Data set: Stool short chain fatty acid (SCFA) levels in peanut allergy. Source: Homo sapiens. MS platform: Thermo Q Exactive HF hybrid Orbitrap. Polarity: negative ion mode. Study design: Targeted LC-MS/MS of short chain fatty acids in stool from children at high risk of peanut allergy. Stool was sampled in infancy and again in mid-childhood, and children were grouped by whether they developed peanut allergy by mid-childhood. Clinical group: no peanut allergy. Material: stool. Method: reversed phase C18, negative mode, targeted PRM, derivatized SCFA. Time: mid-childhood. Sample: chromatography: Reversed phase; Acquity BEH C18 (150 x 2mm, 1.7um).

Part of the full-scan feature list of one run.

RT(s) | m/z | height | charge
481 | 365.141 | 4.1e3 | -
482 | 245.139 | 4.6e3 | -
482 | 241.054 | 4.4e3 | -
482 | 324.882 | 3.9e3 | -
482 | 323.079 | 1.1e4 | -
482 | 329.839 | 8.0e3 | -
482 | 250.145 | 7.9e3 | -
482 | 318.875 | 6.5e3 | -
482 | 189.921 | 7.7e3 | -
482 | 312.172 | 6.8e3 | -
482 | 288.953 | 4.8e3 | -
482 | 207.051 | 4.5e3 | -
482 | 180.812 | 3.9e3 | -
483 | 320.891 | 1.1e4 | -
483 | 229.132 | 2.6e4 | -
483 | 400.909 | 1.1e4 | -
483 | 168.029 | 6.2e3 | -
483 | 343.159 | 2.1e4 | -
483 | 300.099 | 8.3e3 | -
483 | 440.889 | 7.4e3 | -
484 | 286.908 | 1.8e4 | -
484 | 372.902 | 1.1e4 | -
484 | 430.929 | 1.0e4 | -
484 | 400.014 | 2.3e4 | -
484 | 349.972 | 1.8e4 | -
485 | 357.186 | 2.0e4 | -
485 | 196.946 | 1.8e4 | -
485 | 157.050 | 1.5e4 | -
485 | 366.035 | 2.2e4 | -
485 | 335.033 | 2.2e4 | -
485 | 327.001 | 2.1e4 | -
485 | 289.100 | 1.5e4 | -
486 | 225.571 | 2.4e4 | -
486 | 317.004 | 2.0e4 | -
486 | 264.078 | 2.5e4 | -
486 | 420.012 | 2.5e4 | -
486 | 338.094 | 2.5e4 | -
486 | 436.022 | 1.8e4 | -
487 | 448.204 | 2.1e4 | -
487 | 201.113 | 1.8e4 | -
487 | 200.933 | 9.3e3 | -
487 | 327.974 | 1.5e4 | -
487 | 403.878 | 1.4e4 | -
488 | 197.940 | 1.5e4 | -
488 | 341.143 | 6.1e3 | -
488 | 227.092 | 1.3e4 | -
488 | 239.123 | 1.2e4 | -
488 | 279.955 | 1.0e4 | -
488 | 172.097 | 8.7e3 | -
488 | 181.937 | 6.2e3 | -
489 | 266.924 | 1.3e4 | -
489 | 308.125 | 1.2e4 | -
489 | 199.921 | 1.2e4 | -
489 | 241.882 | 1.2e4 | -
489 | 182.899 | 1.0e4 | -
489 | 309.880 | 8.0e3 | -
489 | 324.859 | 4.4e3 | -
489 | 193.926 | 3.8e3 | -
489 | 365.884 | 2.1e4 | -
489 | 261.851 | 1.9e4 | -
489 | 178.815 | 1.3e4 | -
489 | 235.861 | 9.6e3 | -
489 | 282.950 | 8.5e3 | -
489 | 329.839 | 7.5e3 | -
489 | 207.836 | 6.6e3 | -
489 | 307.856 | 5.7e3 | -
489 | 211.097 | 5.7e3 | -
489 | 297.901 | 5.5e3 | -
489 | 237.924 | 4.4e3 | -
489 | 196.025 | 4.0e3 | -
489 | 209.926 | 1.3e4 | -
489 | 247.923 | 1.1e4 | -
489 | 433.871 | 9.3e3 | -
489 | 343.159 | 8.6e3 | -
489 | 151.039 | 8.5e3 | -
489 | 205.839 | 7.7e3 | -
489 | 216.937 | 7.4e3 | -
489 | 323.909 | 6.3e3 | -
489 | 189.921 | 5.0e3 | -
489 | 442.894 | 1.5e4 | -
489 | 241.892 | 1.4e4 | -
489 | 357.138 | 1.0e4 | -
489 | 265.851 | 7.9e3 | -
489 | 282.954 | 7.8e3 | -
489 | 325.906 | 7.3e3 | -
489 | 283.947 | 6.8e3 | -
489 | 444.891 | 5.4e3 | -
489 | 427.859 | 4.8e3 | -
490 | 343.125 | 2.2e4 | -
490 | 208.072 | 1.2e4 | -
490 | 361.872 | 1.2e4 | -
490 | 293.885 | 9.0e3 | -
490 | 267.909 | 8.5e3 | -
490 | 488.829 | 6.6e3 | -
490 | 252.013 | 1.1e4 | -
490 | 387.875 | 8.8e3 | -
490 | 355.159 | 6.7e3 | -
490 | 227.981 | 5.9e3 | -
490 | 190.947 | 5.8e3 | -
490 | 290.037 | 2.1e4 | -
490 | 228.125 | 1.5e4 | -
490 | 266.910 | 7.7e3 | -
490 | 411.894 | 7.3e3 | -
490 | 424.818 | 6.3e3 | -
490 | 180.041 | 4.4e3 | -
490 | 417.925 | 4.3e3 | -
490 | 240.929 | 2.3e4 | -
490 | 317.056 | 1.1e4 | -
490 | 154.918 | 9.7e3 | -
491 | 166.923 | 2.1e4 | -
491 | 256.056 | 1.6e4 | -
491 | 275.906 | 9.6e3 | -
491 | 362.172 | 9.6e3 | -
491 | 385.939 | 8.6e3 | -
491 | 311.935 | 8.1e3 | -
491 | 334.912 | 7.8e3 | -
491 | 444.128 | 2.1e4 | -
491 | 349.972 | 1.8e4 | -
491 | 427.988 | 2.3e4 | -
491 | 326.904 | 1.8e4 | -
491 | 154.995 | 1.5e4 | -
491 | 301.918 | 1.3e4 | -
492 | 325.032 | 2.1e4 | -
492 | 443.866 | 2.1e4 | -
492 | 312.173 | 2.0e4 | -
492 | 212.881 | 2.0e4 | -
492 | 264.078 | 1.9e4 | -
492 | 341.155 | 1.8e4 | -
492 | 361.082 | 1.8e4 | -
492 | 436.022 | 2.5e4 | -
492 | 324.999 | 2.3e4 | -
492 | 490.199 | 1.7e4 | -
492 | 420.012 | 2.3e4 | -
492 | 368.890 | 1.3e4 | -
493 | 368.035 | 2.6e4 | -
493 | 301.123 | 2.4e4 | -
493 | 254.917 | 2.3e4 | -
493 | 449.207 | 2.2e4 | -
493 | 212.882 | 2.0e4 | -
493 | 230.956 | 1.9e4 | -
493 | 187.097 | 1.7e4 | -
493 | 338.094 | 2.2e4 | -
493 | 366.035 | 1.9e4 | -
493 | 484.180 | 2.4e4 | -
493 | 317.004 | 2.2e4 | -
493 | 335.033 | 2.1e4 | -
494 | 367.011 | 1.9e4 | -
494 | 256.955 | 2.4e4 | -
494 | 333.898 | 2.0e4 | -
494 | 196.946 | 1.8e4 | -
494 | 362.876 | 1.5e4 | -
494 | 209.926 | 1.7e4 | -
494 | 266.924 | 1.6e4 | -
494 | 199.058 | 1.6e4 | -
494 | 401.926 | 1.5e4 | -
494 | 153.932 | 1.1e4 | -
495 | 232.935 | 2.4e4 | -
495 | 320.977 | 2.2e4 | -
495 | 324.999 | 9.5e3 | -
495 | 176.883 | 7.0e3 | -
495 | 176.951 | 8.9e3 | -
495 | 370.887 | 7.9e3 | -
495 | 198.922 | 1.5e4 | -
495 | 489.871 | 5.6e3 | -
496 | 222.149 | 2.2e4 | -
496 | 201.113 | 1.3e4 | -
496 | 282.954 | 8.3e3 | -
496 | 216.854 | 7.4e3 | -
496 | 199.097 | 5.8e3 | -
496 | 271.921 | 2.3e4 | -
496 | 182.977 | 1.1e4 | -
496 | 255.922 | 7.5e3 | -
496 | 261.892 | 6.3e3 | -
496 | 178.815 | 1.4e4 | -
496 | 288.901 | 8.6e3 | -
496 | 188.932 | 7.0e3 | -
496 | 320.904 | 6.4e3 | -
496 | 209.919 | 6.2e3 | -
496 | 237.897 | 6.1e3 | -
496 | 387.115 | 4.3e3 | -
496 | 163.039 | 4.0e3 | -
497 | 227.092 | 1.0e4 | -
497 | 334.911 | 7.3e3 | -
497 | 228.960 | 6.4e3 | -
497 | 166.926 | 6.3e3 | -
497 | 185.042 | 4.7e3 | -
497 | 218.970 | 4.7e3 | -
497 | 154.990 | 5.9e3 | -
497 | 174.914 | 7.4e3 | -
497 | 445.112 | 5.4e3 | -
497 | 160.915 | 4.7e3 | -
497 | 208.960 | 4.3e3 | -
498 | 354.896 | 3.8e3 | -
498 | 157.871 | 7.4e3 | -
498 | 430.928 | 6.0e3 | -
498 | 327.127 | 4.4e3 | -
498 | 180.812 | 4.2e3 | -
498 | 180.929 | 5.3e3 | -
498 | 436.153 | 5.1e3 | -
498 | 288.953 | 4.6e3 | -
